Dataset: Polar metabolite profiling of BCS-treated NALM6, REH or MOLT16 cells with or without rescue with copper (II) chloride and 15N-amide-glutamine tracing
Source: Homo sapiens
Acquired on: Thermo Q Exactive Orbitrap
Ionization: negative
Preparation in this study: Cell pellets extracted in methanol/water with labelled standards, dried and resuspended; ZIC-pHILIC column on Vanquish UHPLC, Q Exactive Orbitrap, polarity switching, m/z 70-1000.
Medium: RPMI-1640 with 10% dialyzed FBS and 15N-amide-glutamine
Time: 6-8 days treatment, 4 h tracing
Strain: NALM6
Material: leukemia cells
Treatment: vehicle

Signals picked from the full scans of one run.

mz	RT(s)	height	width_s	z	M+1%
257.982	715	1.3e6	3	1	12
173.027	715	1.4e5	12	-	-
364.991	715	1.3e5	3	-	-
304.996	716	2.3e6	3	1	8
298.917	716	1.7e6	5	-	-
263.022	716	8.7e5	3	1	7
406.044	716	7.0e5	6	-	-
304.000	716	5.9e5	3	-	-
233.012	716	5.3e5	3	1	5
245.012	716	4.6e5	3	-	-
289.001	716	4.2e5	3	1	9
578.960	716	3.3e5	3	-	-
322.972	716	3.3e5	11	1	11
340.983	716	2.4e5	9	1	8
458.903	716	2.4e5	3	-	-
132.997	716	2.3e5	5	-	-
377.013	716	2.3e5	8	-	-
221.939	716	2.2e5	3	-	-
286.920	716	2.1e5	3	-	-
299.917	716	2.0e5	3	1	14
405.048	716	2.0e5	6	-	-
338.966	716	1.9e5	5	-	-
185.988	716	1.8e5	9	-	-
149.956	716	1.8e5	6	-	-
418.960	716	1.7e5	5	1	23
232.015	716	1.6e5	3	-	-
261.006	716	1.5e5	3	-	-
262.026	716	1.5e5	5	-	-
136.996	716	1.5e5	5	-	-
226.933	716	1.4e5	3	-	-
244.015	716	1.4e5	3	-	-
290.948	721	1.6e5	9	-	-
591.067	721	1.4e5	15	1	20
138.987	721	2.1e6	6	-	-
169.993	721	1.2e6	11	-	-
229.987	721	9.3e5	4	-	-
364.991	721	7.6e5	4	1	13
423.023	721	5.7e5	3	-	-
276.988	721	3.8e5	4	-	-
273.006	721	3.0e5	3	-	-
260.993	721	2.8e5	4	-	-
274.001	721	2.3e5	4	-	-
273.977	721	2.2e5	3	-	-
303.975	721	2.0e5	3	-	-
275.980	721	1.9e5	3	-	-
277.018	721	1.8e5	10	-	-
426.938	721	1.7e5	8	-	-
261.981	721	1.4e5	5	-	-
319.985	721	1.3e5	10	-	-
147.031	723	2.6e6	11	-	-
133.016	723	2.0e6	11	-	-
128.001	723	1.2e6	12	-	-
87.009	723	1.1e6	8	-	-
138.021	723	1.0e6	12	1	5
210.973	723	8.1e5	9	-	-
99.009	723	7.3e5	32	-	-
115.005	723	7.2e5	12	-	-
296.026	723	6.9e5	10	1	7
166.976	723	5.6e5	8	-	-
200.966	723	4.3e5	8	-	-
321.008	723	4.0e5	11	1	11
364.053	723	3.9e5	11	-	-
202.942	723	2.7e5	9	-	-
146.047	723	2.5e5	12	-	-
78.959	723	2.5e5	6	-	-
201.053	723	2.4e5	8	-	-
71.014	723	2.0e5	30	-	-
215.057	723	1.8e5	11	-	-
209.977	723	1.7e5	9	-	-
211.035	723	1.6e5	8	-	-
204.981	723	1.5e5	8	-	-
320.991	723	1.4e5	8	-	-
161.028	723	1.4e5	12	-	-
186.966	723	1.3e5	8	-	-
312.943	723	1.3e5	9	-	-
124.000	724	1.3e6	9	-	-
74.025	724	1.2e6	32	-	-
172.959	724	5.8e5	6	-	-
182.011	724	3.5e5	11	-	-
393.049	724	3.4e5	3	-	-
110.026	724	3.4e5	11	-	-
154.949	724	3.3e5	6	-	-
88.004	724	3.2e5	30	-	-
103.004	724	3.0e5	30	-	-
265.021	724	2.9e5	9	-	-
308.981	724	2.7e5	3	-	-
100.041	724	2.7e5	30	-	-
304.012	724	2.5e5	8	-	-
116.037	724	1.8e5	11	-	-
404.028	724	1.8e5	27	-	-
171.140	724	1.6e5	11	-	-
422.027	724	1.6e5	9	-	-
203.021	724	1.6e5	9	-	-
281.015	724	1.4e5	8	-	-
109.042	724	1.3e5	32	-	-
313.005	725	1.6e6	21	1	9
424.055	725	8.3e5	18	-	-
288.950	725	6.1e5	9	-	-
255.234	725	5.8e5	11	1	18
278.016	725	5.3e5	10	-	-
